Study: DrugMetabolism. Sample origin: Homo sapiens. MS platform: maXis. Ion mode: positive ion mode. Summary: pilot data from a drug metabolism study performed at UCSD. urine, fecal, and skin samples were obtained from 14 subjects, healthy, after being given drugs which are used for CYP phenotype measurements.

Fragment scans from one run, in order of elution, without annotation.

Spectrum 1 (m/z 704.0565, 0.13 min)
300.172; 2% / 353.910; 4% / 395.039; 4% / 396.924; 2% / 430.941; 2% / 450.910; 3% / 456.005; 2% / 456.993; 3%
534.853; 5% / 541.927; 3% / 544.834; 4% / 590.715; 3% / 633.093; 3% / 636.012; 2% / 637.787; 3% / 643.657; 2%
644.012; 100% / 644.964; 3% / 645.010; 22%

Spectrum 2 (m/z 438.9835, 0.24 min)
80.947; 13% / 82.946; 4% / 112.895; 4% / 138.900; 3% / 149.995; 6% / 198.837; 3% / 198.861; 9% / 206.892; 9%
207.015; 5% / 207.957; 3% / 256.821; 10% / 292.946; 3% / 334.869; 3% / 381.019; 21% / 390.985; 4% / 396.999; 6%
398.994; 4% / 402.957; 3% / 403.007; 100% / 404.011; 19% / 405.015; 3% / 408.983; 3%

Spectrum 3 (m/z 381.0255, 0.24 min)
80.947; 25% / 82.945; 9% / 112.896; 4% / 134.020; 5% / 149.996; 6% / 198.867; 6% / 200.855; 6% / 203.053; 100%
204.053; 4% / 206.885; 8% / 207.015; 8% / 214.890; 7% / 221.061; 7% / 243.067; 5% / 256.829; 5% / 269.042; 10%
271.962; 6% / 288.021; 5% / 299.049; 4% / 334.013; 5% / 337.024; 5% / 381.026; 74%

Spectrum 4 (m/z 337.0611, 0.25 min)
117.990; 1% / 132.004; 4% / 138.054; 2% / 146.020; 1% / 160.033; 2% / 162.045; 1% / 175.044; 4% / 182.044; 2%
190.008; 1% / 203.076; 6% / 204.023; 16% / 205.031; 1% / 213.059; 1% / 217.054; 2% / 221.052; 1% / 221.082; 2%
233.050; 2% / 247.067; 3% / 261.040; 1% / 279.056; 5% / 280.057; 2% / 337.061; 100%

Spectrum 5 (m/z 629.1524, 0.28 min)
203.056; 1% / 203.072; 1% / 204.022; 2% / 247.065; 1% / 279.056; 2% / 315.079; 13% / 316.089; 2% / 337.061; 100%
338.063; 13% / 339.066; 2% / 412.969; 1% / 629.154; 7%

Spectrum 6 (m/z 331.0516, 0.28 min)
139.038; 3% / 159.080; 3% / 181.059; 4% / 183.042; 5% / 194.073; 3% / 199.046; 5% / 199.071; 7% / 207.040; 5%
215.037; 6% / 225.055; 17% / 227.034; 4% / 232.929; 4% / 243.067; 12% / 244.059; 4% / 246.751; 3% / 261.070; 8%
269.049; 3% / 287.055; 19% / 295.017; 3% / 305.067; 18% / 306.076; 8% / 331.052; 100%

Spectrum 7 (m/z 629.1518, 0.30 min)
203.076; 1% / 204.024; 3% / 279.049; 2% / 315.079; 14% / 316.083; 2% / 337.061; 100% / 338.063; 12% / 339.062; 2%
629.148; 6%

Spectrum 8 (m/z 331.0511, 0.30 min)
96.926; 3% / 114.065; 2% / 124.007; 2% / 125.104; 4% / 142.016; 2% / 143.996; 2% / 174.041; 3% / 201.052; 2%
213.060; 4% / 225.051; 6% / 227.036; 3% / 227.052; 3% / 229.045; 2% / 230.979; 2% / 243.034; 3% / 243.062; 7%
270.930; 2% / 279.012; 2% / 287.051; 18% / 290.047; 3% / 305.063; 16% / 331.054; 100%

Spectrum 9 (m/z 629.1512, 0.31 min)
203.073; 1% / 204.024; 3% / 279.056; 3% / 315.079; 15% / 316.082; 2% / 337.061; 100% / 338.065; 11% / 339.061; 2%
629.151; 9%

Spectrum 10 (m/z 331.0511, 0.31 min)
111.994; 3% / 164.028; 3% / 181.062; 5% / 189.086; 3% / 199.073; 6% / 207.042; 4% / 212.111; 3% / 225.058; 9%
227.068; 2% / 231.067; 5% / 234.936; 3% / 243.062; 12% / 244.066; 3% / 245.044; 3% / 252.764; 3% / 261.081; 3%
269.047; 8% / 287.051; 4% / 288.152; 5% / 305.066; 11% / 315.067; 3% / 331.052; 100%

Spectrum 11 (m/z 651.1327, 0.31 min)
166.039; 1% / 199.989; 2% / 269.044; 5% / 301.035; 3% / 315.080; 100% / 316.081; 9% / 337.055; 2% / 357.011; 1%
359.043; 60% / 360.046; 5% / 361.046; 2% / 375.004; 1% / 438.991; 1% / 651.136; 24%

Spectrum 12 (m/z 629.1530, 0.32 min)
204.024; 1% / 279.054; 2% / 315.079; 11% / 316.080; 2% / 337.061; 100% / 338.065; 12% / 339.070; 3% / 340.066; 1%
629.155; 11%

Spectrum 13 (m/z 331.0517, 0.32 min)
105.138; 5% / 154.019; 4% / 165.031; 5% / 179.043; 3% / 181.069; 5% / 201.024; 3% / 201.045; 4% / 209.080; 3%
223.039; 4% / 225.061; 7% / 227.040; 3% / 231.064; 3% / 243.064; 18% / 251.032; 7% / 261.071; 6% / 269.044; 11%
270.043; 4% / 287.055; 25% / 288.060; 5% / 305.064; 21% / 306.072; 7% / 331.052; 100%

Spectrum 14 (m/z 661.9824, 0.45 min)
154.080; 8% / 176.070; 12% / 204.016; 6% / 289.971; 5% / 315.084; 32% / 316.087; 16% / 316.145; 9% / 346.013; 7%
369.004; 10% / 375.024; 10% / 381.017; 6% / 404.961; 6% / 478.984; 6% / 489.934; 7% / 500.946; 6% / 530.917; 6%
582.994; 10% / 598.730; 8% / 607.761; 7% / 621.983; 8% / 659.918; 15% / 659.984; 100%

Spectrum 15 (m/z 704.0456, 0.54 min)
96.917; 8% / 96.986; 4% / 151.037; 8% / 324.025; 4% / 416.757; 6% / 425.178; 8% / 500.988; 6% / 504.955; 7%
508.926; 6% / 509.002; 4% / 523.930; 6% / 580.907; 4% / 604.840; 6% / 622.025; 11% / 644.007; 100% / 645.016; 14%
648.691; 8%

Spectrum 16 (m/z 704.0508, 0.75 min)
325.925; 5% / 362.864; 4% / 384.005; 2% / 483.004; 2% / 483.933; 3% / 526.860; 4% / 537.830; 5% / 570.896; 2%
603.085; 4% / 616.782; 5% / 634.749; 4% / 642.894; 3% / 643.842; 7% / 643.897; 5% / 644.010; 100% / 645.019; 12%
646.905; 3% / 665.959; 4% / 673.896; 2% / 683.754; 5% / 685.975; 4%

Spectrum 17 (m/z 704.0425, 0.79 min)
80.946; 4% / 84.910; 2% / 120.985; 3% / 336.962; 5% / 392.886; 3% / 414.920; 3% / 480.372; 4% / 538.848; 3%
540.784; 4% / 544.471; 3% / 595.005; 3% / 602.021; 3% / 613.829; 3% / 616.775; 3% / 643.951; 4% / 644.011; 100%
644.094; 3% / 644.933; 3% / 645.011; 29% / 645.998; 5% / 677.990; 3% / 685.942; 3%

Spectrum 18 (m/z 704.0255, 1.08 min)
84.913; 4% / 288.925; 4% / 360.999; 2% / 396.825; 2% / 501.037; 2% / 535.401; 2% / 537.927; 2% / 582.009; 3%
590.038; 4% / 598.846; 2% / 602.018; 3% / 643.761; 2% / 643.942; 3% / 644.010; 100% / 645.017; 17% / 646.019; 6%
685.041; 3%

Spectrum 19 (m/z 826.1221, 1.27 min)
170.058; 10% / 188.069; 30% / 203.050; 8% / 203.852; 10% / 205.096; 9% / 205.244; 8% / 206.081; 8% / 209.118; 10%
455.988; 6% / 471.921; 6% / 540.027; 12% / 588.900; 9% / 591.036; 6% / 622.029; 100% / 629.772; 12% / 643.054; 6%
644.002; 7% / 662.690; 10% / 684.759; 6% / 704.235; 8% / 724.005; 10% / 779.817; 7%

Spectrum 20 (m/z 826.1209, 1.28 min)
132.985; 6% / 159.092; 5% / 188.068; 8% / 203.036; 5% / 205.097; 35% / 206.089; 3% / 264.839; 5% / 274.930; 6%
289.944; 6% / 437.063; 6% / 438.453; 4% / 438.868; 5% / 533.041; 4% / 607.923; 4% / 622.029; 100% / 622.914; 4%
623.033; 22% / 624.023; 6% / 644.010; 6% / 646.836; 4% / 704.975; 4% / 724.865; 4%

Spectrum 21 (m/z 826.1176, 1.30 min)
117.057; 4% / 170.017; 6% / 188.070; 14% / 189.076; 3% / 205.097; 26% / 206.096; 4% / 207.956; 3% / 249.071; 3%
288.932; 3% / 291.934; 3% / 331.955; 3% / 407.750; 3% / 419.127; 6% / 548.903; 3% / 549.007; 4% / 622.030; 100%
623.036; 9% / 624.029; 7% / 645.020; 4% / 705.896; 3% / 758.952; 3% / 762.955; 3%

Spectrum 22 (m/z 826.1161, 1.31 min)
104.053; 3% / 146.066; 4% / 188.069; 20% / 205.094; 31% / 211.009; 3% / 249.058; 3% / 268.948; 3% / 455.988; 3%
475.986; 4% / 497.001; 3% / 540.007; 3% / 620.621; 6% / 621.928; 3% / 622.030; 100% / 623.028; 23% / 624.032; 6%
644.018; 6% / 705.028; 4% / 705.975; 4% / 719.826; 5% / 723.991; 3% / 741.038; 4%

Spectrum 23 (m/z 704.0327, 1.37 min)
249.062; 5% / 289.936; 5% / 334.659; 5% / 355.050; 4% / 543.062; 5% / 550.906; 3% / 559.056; 3% / 582.031; 3%
586.703; 3% / 612.914; 4% / 615.039; 3% / 628.036; 3% / 639.118; 4% / 643.065; 3% / 644.011; 100% / 644.098; 3%
645.008; 17% / 657.622; 6% / 661.112; 4% / 679.851; 3% / 685.115; 4%

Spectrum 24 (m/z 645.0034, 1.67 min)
280.917; 22% / 318.222; 22% / 380.857; 14% / 492.812; 32% / 498.878; 23% / 554.934; 18% / 603.036; 19% / 618.916; 18%
645.010; 100%

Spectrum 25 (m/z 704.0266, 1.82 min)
232.929; 4% / 320.888; 2% / 520.783; 2% / 585.945; 3% / 602.008; 6% / 638.778; 3% / 644.012; 100% / 644.124; 2%
645.018; 25% / 646.063; 4% / 684.962; 3%

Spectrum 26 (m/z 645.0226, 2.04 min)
88.925; 32% / 273.016; 100% / 366.946; 74% / 378.354; 46% / 445.463; 48% / 481.132; 60% / 483.910; 34% / 519.835; 44%
545.789; 52% / 555.886; 64% / 625.986; 38% / 630.831; 34% / 641.511; 62% / 642.316; 46%

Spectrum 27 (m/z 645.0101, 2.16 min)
244.979; 9% / 285.904; 11% / 296.917; 16% / 308.117; 10% / 328.977; 17% / 382.868; 19% / 422.079; 10% / 454.850; 13%
457.195; 15% / 464.878; 12% / 478.140; 12% / 479.042; 14% / 495.907; 12% / 499.843; 18% / 526.854; 17% / 526.986; 10%
584.831; 11% / 603.179; 20% / 645.004; 100%

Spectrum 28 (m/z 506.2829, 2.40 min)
129.102; 25% / 130.066; 20% / 130.095; 13% / 159.089; 17% / 170.056; 11% / 176.083; 13% / 190.916; 11% / 209.078; 11%
288.202; 18% / 296.696; 11% / 342.748; 11% / 354.223; 11% / 406.904; 14% / 427.150; 16% / 458.224; 17% / 459.250; 28%
482.201; 11% / 482.581; 11% / 482.921; 17% / 488.320; 31% / 500.293; 15% / 506.282; 100%

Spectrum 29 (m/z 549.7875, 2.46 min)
112.085; 5% / 160.074; 3% / 165.074; 4% / 180.073; 4% / 268.147; 4% / 271.173; 4% / 278.997; 8% / 280.123; 5%
288.118; 3% / 296.149; 14% / 306.120; 5% / 314.995; 5% / 324.125; 8% / 324.148; 12% / 342.107; 4% / 378.669; 4%
383.125; 4% / 424.224; 3% / 442.224; 6% / 508.366; 4% / 526.200; 5% / 549.786; 100%

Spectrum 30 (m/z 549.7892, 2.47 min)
110.070; 24% / 159.090; 3% / 170.055; 4% / 175.122; 5% / 199.072; 4% / 228.103; 5% / 254.148; 4% / 296.152; 11%
297.154; 4% / 298.119; 4% / 298.157; 3% / 324.143; 7% / 359.206; 4% / 367.170; 5% / 375.211; 6% / 401.004; 3%
439.177; 3% / 465.906; 4% / 482.768; 3% / 517.284; 5% / 537.767; 3% / 549.786; 100%

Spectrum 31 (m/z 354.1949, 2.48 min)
114.090; 10% / 120.080; 100% / 121.084; 13% / 157.102; 17% / 175.119; 43% / 176.109; 14% / 190.095; 12% / 195.113; 15%
210.123; 65% / 217.129; 21% / 237.134; 12% / 252.135; 11% / 254.157; 24% / 293.018; 14% / 305.157; 12% / 306.152; 9%
313.164; 12% / 316.151; 10% / 321.667; 36% / 323.199; 16% / 348.193; 25% / 349.305; 12%

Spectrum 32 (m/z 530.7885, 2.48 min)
104.052; 4% / 167.117; 4% / 185.135; 4% / 189.014; 3% / 214.917; 4% / 253.134; 7% / 261.073; 5% / 272.029; 4%
295.171; 4% / 308.924; 3% / 316.996; 3% / 402.208; 9% / 439.535; 4% / 453.737; 4% / 466.891; 4% / 474.966; 3%
487.235; 4% / 517.379; 4% / 522.772; 3% / 525.752; 6% / 529.235; 4% / 530.792; 100%

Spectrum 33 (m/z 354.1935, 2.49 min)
120.080; 100% / 121.084; 25% / 151.122; 15% / 162.113; 23% / 175.118; 40% / 179.119; 12% / 185.088; 15% / 193.145; 14%
210.123; 19% / 212.133; 9% / 217.132; 10% / 245.126; 11% / 254.157; 16% / 255.148; 14% / 271.151; 9% / 299.181; 10%
305.175; 9% / 321.672; 12% / 322.184; 15% / 348.189; 20% / 348.859; 11% / 349.183; 16%

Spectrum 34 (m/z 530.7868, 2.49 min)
157.134; 7% / 158.133; 5% / 175.124; 7% / 193.141; 5% / 234.177; 7% / 242.160; 5% / 300.158; 8% / 394.181; 9%
401.200; 5% / 440.223; 7% / 442.955; 5% / 449.280; 6% / 451.716; 9% / 464.942; 6% / 474.836; 5% / 478.232; 7%
482.800; 5% / 489.232; 6% / 492.751; 7% / 509.959; 7% / 513.250; 11% / 530.785; 100%

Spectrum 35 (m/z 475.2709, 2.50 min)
86.096; 19% / 155.079; 5% / 157.132; 31% / 158.088; 13% / 170.101; 6% / 175.116; 10% / 183.150; 20% / 185.128; 33%
186.131; 8% / 197.129; 5% / 279.259; 6% / 308.188; 9% / 316.114; 5% / 357.722; 44% / 358.227; 20% / 413.897; 100%
414.231; 80% / 414.906; 6% / 415.247; 7% / 430.212; 8% / 450.277; 5% / 459.263; 6%

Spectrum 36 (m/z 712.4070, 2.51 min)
90.975; 7% / 140.071; 9% / 173.130; 13% / 182.091; 7% / 264.130; 8% / 304.929; 7% / 426.243; 9% / 520.102; 8%
554.423; 11% / 560.450; 7% / 561.979; 7% / 620.914; 10% / 627.336; 12% / 629.251; 8% / 647.425; 8% / 667.373; 7%
696.850; 7% / 709.947; 13% / 710.086; 7% / 710.212; 10% / 710.419; 8% / 712.405; 100%

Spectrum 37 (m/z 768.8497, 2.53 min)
130.046; 4% / 145.060; 5% / 187.074; 4% / 278.160; 4% / 331.124; 4% / 371.123; 7% / 372.174; 6% / 428.228; 4%
445.245; 8% / 460.163; 9% / 632.216; 5% / 632.302; 5% / 645.338; 13% / 646.326; 6% / 675.821; 4% / 676.318; 9%
758.418; 11% / 759.427; 6% / 760.368; 6% / 761.431; 4% / 764.065; 4% / 768.848; 100%

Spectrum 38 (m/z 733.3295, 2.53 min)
136.076; 22% / 182.080; 22% / 185.050; 19% / 239.101; 41% / 261.153; 10% / 329.103; 19% / 337.154; 11% / 344.125; 18%
353.120; 11% / 361.136; 14% / 389.133; 13% / 421.178; 12% / 478.195; 14% / 558.970; 10% / 575.201; 10% / 582.580; 10%
632.318; 16% / 645.332; 62% / 646.324; 11% / 685.026; 12% / 730.132; 13% / 733.328; 100%

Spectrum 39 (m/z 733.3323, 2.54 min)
175.121; 7% / 182.082; 17% / 239.101; 10% / 242.071; 6% / 258.107; 6% / 314.177; 15% / 389.131; 7% / 445.255; 9%
539.998; 5% / 574.305; 10% / 627.319; 7% / 645.329; 21% / 646.327; 15% / 666.543; 6% / 667.615; 6% / 667.793; 6%
689.559; 7% / 694.829; 6% / 695.417; 6% / 698.191; 8% / 706.376; 6% / 733.330; 100%

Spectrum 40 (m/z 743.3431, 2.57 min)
137.079; 21% / 167.093; 16% / 183.143; 20% / 205.097; 19% / 240.127; 16% / 245.089; 15% / 267.133; 20% / 291.145; 16%
471.094; 16% / 644.010; 30% / 648.955; 16% / 654.632; 30% / 662.089; 16% / 680.345; 67% / 702.638; 17% / 708.364; 16%
732.310; 25% / 734.037; 18% / 735.018; 16% / 737.659; 24% / 737.992; 27% / 743.343; 100%

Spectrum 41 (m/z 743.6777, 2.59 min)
87.054; 11% / 214.119; 10% / 240.136; 17% / 264.150; 9% / 339.096; 9% / 442.761; 9% / 561.293; 9% / 578.690; 10%
591.822; 9% / 605.330; 14% / 621.981; 8% / 654.320; 9% / 672.824; 12% / 680.857; 12% / 700.211; 14% / 707.684; 15%
736.354; 9% / 737.686; 13% / 740.375; 8% / 740.618; 9% / 740.724; 18% / 743.675; 100%

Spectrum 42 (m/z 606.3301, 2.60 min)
83.020; 7% / 110.078; 9% / 166.058; 12% / 167.064; 8% / 170.065; 7% / 175.117; 7% / 223.151; 14% / 226.951; 7%
251.149; 29% / 252.094; 7% / 299.146; 9% / 325.147; 8% / 437.238; 9% / 438.235; 11% / 472.745; 8% / 513.267; 10%
549.790; 7% / 550.280; 15% / 550.789; 8% / 567.493; 10% / 604.270; 8% / 606.329; 100%

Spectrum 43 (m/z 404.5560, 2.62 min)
86.096; 71% / 130.063; 22% / 131.081; 16% / 155.117; 13% / 158.092; 18% / 159.088; 13% / 166.060; 28% / 173.125; 17%
175.118; 81% / 178.133; 26% / 223.157; 16% / 251.150; 50% / 252.148; 16% / 271.175; 26% / 272.174; 15% / 288.202; 100%
327.128; 15% / 327.160; 17% / 340.171; 21% / 348.667; 14% / 398.886; 37% / 401.289; 61%

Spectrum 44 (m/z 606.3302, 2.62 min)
166.060; 51% / 175.121; 15% / 184.042; 12% / 205.148; 12% / 234.112; 12% / 249.123; 12% / 251.148; 54% / 252.153; 10%
254.150; 13% / 296.159; 11% / 330.904; 14% / 336.935; 12% / 358.042; 13% / 388.197; 11% / 428.851; 10% / 438.230; 12%
512.363; 11% / 549.789; 50% / 550.279; 17% / 568.635; 11% / 600.184; 11% / 606.328; 100%

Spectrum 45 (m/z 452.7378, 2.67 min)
185.089; 9% / 209.161; 10% / 210.146; 21% / 226.187; 11% / 254.163; 23% / 260.105; 7% / 263.140; 100% / 264.143; 17%
315.155; 7% / 326.281; 14% / 350.161; 7% / 355.871; 6% / 361.192; 8% / 370.697; 8% / 371.192; 7% / 399.214; 11%
408.237; 30% / 435.333; 33% / 436.326; 6% / 436.355; 7% / 444.726; 12% / 452.736; 18%

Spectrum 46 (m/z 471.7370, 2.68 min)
86.096; 100% / 110.071; 10% / 132.101; 46% / 159.084; 14% / 201.125; 11% / 224.010; 13% / 245.186; 22% / 277.130; 11%
279.009; 11% / 283.123; 12% / 306.124; 11% / 310.898; 12% / 324.141; 24% / 350.152; 10% / 394.170; 13% / 406.186; 10%
425.204; 13% / 444.846; 12% / 449.132; 12% / 450.713; 14% / 453.344; 34% / 457.809; 11%

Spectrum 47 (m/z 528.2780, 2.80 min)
86.094; 100% / 132.100; 15% / 167.056; 14% / 232.974; 11% / 251.152; 24% / 270.114; 15% / 307.125; 11% / 366.255; 11%
368.117; 12% / 388.178; 15% / 397.189; 11% / 406.188; 23% / 413.176; 14% / 432.223; 13% / 448.731; 22% / 453.172; 14%
453.724; 29% / 454.476; 12% / 461.156; 14% / 485.067; 17% / 500.963; 12% / 525.173; 14%

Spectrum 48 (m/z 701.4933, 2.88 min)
86.095; 2% / 132.964; 3% / 167.077; 3% / 266.883; 3% / 269.917; 2% / 272.791; 2% / 302.990; 2% / 467.102; 2%
500.899; 3% / 545.240; 2% / 551.677; 2% / 569.281; 4% / 598.705; 2% / 606.166; 2% / 634.465; 2% / 643.848; 3%
644.011; 53% / 645.008; 6% / 662.224; 2% / 663.227; 2% / 679.701; 2% / 701.492; 100%

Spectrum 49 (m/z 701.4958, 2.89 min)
82.944; 6% / 200.896; 6% / 242.146; 6% / 269.062; 5% / 291.101; 5% / 315.096; 6% / 340.205; 5% / 397.181; 5%
431.114; 4% / 445.860; 4% / 499.121; 5% / 542.807; 5% / 548.552; 10% / 565.926; 5% / 569.789; 5% / 638.848; 5%
643.943; 5% / 644.011; 100% / 645.032; 11% / 686.750; 5% / 699.595; 5% / 701.494; 87%

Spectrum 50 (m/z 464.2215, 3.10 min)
133.084; 8% / 152.946; 8% / 249.759; 7% / 253.189; 11% / 262.904; 10% / 272.100; 8% / 275.883; 9% / 288.156; 39%
289.168; 16% / 289.197; 7% / 297.123; 19% / 298.124; 14% / 299.086; 10% / 299.134; 19% / 318.048; 10% / 331.167; 10%
383.022; 10% / 400.002; 11% / 401.007; 7% / 446.198; 9% / 461.484; 12% / 464.221; 100%

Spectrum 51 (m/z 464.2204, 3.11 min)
102.071; 11% / 133.077; 7% / 179.118; 7% / 203.062; 10% / 205.079; 10% / 209.104; 7% / 211.118; 7% / 279.115; 8%
286.849; 7% / 288.155; 41% / 289.220; 9% / 297.122; 47% / 298.126; 17% / 305.208; 10% / 312.980; 7% / 315.142; 9%
350.937; 10% / 404.193; 16% / 443.195; 11% / 448.240; 10% / 459.025; 8% / 464.219; 100%

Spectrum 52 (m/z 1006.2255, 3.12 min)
414.072; 7% / 456.859; 7% / 517.777; 9% / 549.190; 8% / 591.196; 8% / 592.113; 10% / 596.265; 7% / 603.786; 12%
643.888; 7% / 644.010; 100% / 645.018; 20% / 829.246; 7% / 854.932; 11% / 869.348; 9% / 936.064; 9% / 938.560; 14%
939.053; 7% / 945.887; 10% / 950.247; 13% / 950.999; 9% / 952.678; 11% / 977.546; 12%

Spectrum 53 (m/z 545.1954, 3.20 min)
284.175; 26% / 312.973; 40% / 315.289; 52% / 325.183; 30% / 326.180; 27% / 326.874; 36% / 338.188; 55% / 369.165; 100%
370.149; 32% / 387.179; 85% / 420.741; 37% / 423.953; 28% / 454.162; 51% / 464.898; 32% / 466.849; 28% / 467.062; 26%
479.225; 32% / 491.269; 27% / 494.002; 40% / 501.218; 50% / 519.014; 30% / 534.199; 32%

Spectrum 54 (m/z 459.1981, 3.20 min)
117.055; 7% / 124.077; 13% / 181.062; 11% / 211.018; 13% / 225.111; 14% / 237.163; 9% / 240.108; 16% / 265.140; 6%
265.159; 7% / 279.129; 8% / 283.169; 100% / 284.179; 18% / 297.133; 13% / 304.886; 10% / 307.155; 8% / 340.841; 7%
360.798; 7% / 373.035; 7% / 385.173; 7% / 416.854; 9% / 421.044; 11% / 457.237; 7%

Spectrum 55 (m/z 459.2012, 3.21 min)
80.947; 9% / 111.007; 14% / 125.018; 12% / 153.089; 8% / 178.042; 9% / 187.084; 14% / 236.124; 9% / 240.123; 13%
265.162; 20% / 282.159; 12% / 282.717; 10% / 283.170; 100% / 284.185; 17% / 284.947; 8% / 287.163; 9% / 289.159; 7%
395.119; 8% / 402.941; 9% / 403.239; 10% / 421.053; 16% / 430.944; 11% / 436.991; 7%

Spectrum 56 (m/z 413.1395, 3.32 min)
80.947; 8% / 136.971; 9% / 142.940; 100% / 160.941; 15% / 237.186; 6% / 245.126; 10% / 266.084; 9% / 268.880; 11%
296.192; 6% / 305.148; 8% / 322.959; 8% / 374.812; 8%

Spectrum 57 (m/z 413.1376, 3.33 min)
123.041; 3% / 142.938; 100% / 144.956; 7% / 205.159; 8% / 211.149; 6% / 253.024; 4% / 253.074; 4% / 256.192; 5%
282.850; 6% / 299.165; 7% / 309.047; 6% / 337.266; 4% / 353.199; 3% / 365.002; 3% / 367.073; 4% / 369.973; 4%
375.209; 4% / 391.092; 7% / 392.881; 6% / 410.998; 5% / 411.294; 11% / 413.140; 11%

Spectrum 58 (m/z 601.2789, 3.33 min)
90.979; 5% / 184.941; 6% / 210.178; 7% / 229.190; 7% / 253.139; 7% / 254.146; 11% / 284.854; 8% / 285.122; 16%
286.840; 7% / 299.137; 100% / 300.144; 26% / 303.133; 6% / 304.134; 6% / 374.173; 7% / 377.218; 6% / 413.158; 9%
455.039; 6% / 487.138; 10% / 498.373; 5% / 526.871; 7% / 582.311; 6% / 586.494; 8%

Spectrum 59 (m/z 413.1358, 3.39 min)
135.119; 6% / 142.938; 100% / 144.930; 6% / 175.029; 5% / 272.205; 7% / 352.838; 5% / 354.236; 5% / 384.110; 4%
384.844; 4% / 411.295; 9% / 413.135; 14%

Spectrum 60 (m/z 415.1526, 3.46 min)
82.942; 6% / 121.099; 7% / 142.938; 100% / 187.987; 4% / 201.164; 6% / 213.148; 4% / 216.180; 7% / 247.037; 8%
255.211; 7% / 274.006; 7% / 277.053; 5% / 299.237; 6% / 306.934; 5% / 310.942; 5% / 322.266; 6% / 324.920; 5%
329.697; 6% / 334.848; 7% / 353.031; 5% / 355.169; 6% / 355.243; 6% / 412.976; 6%
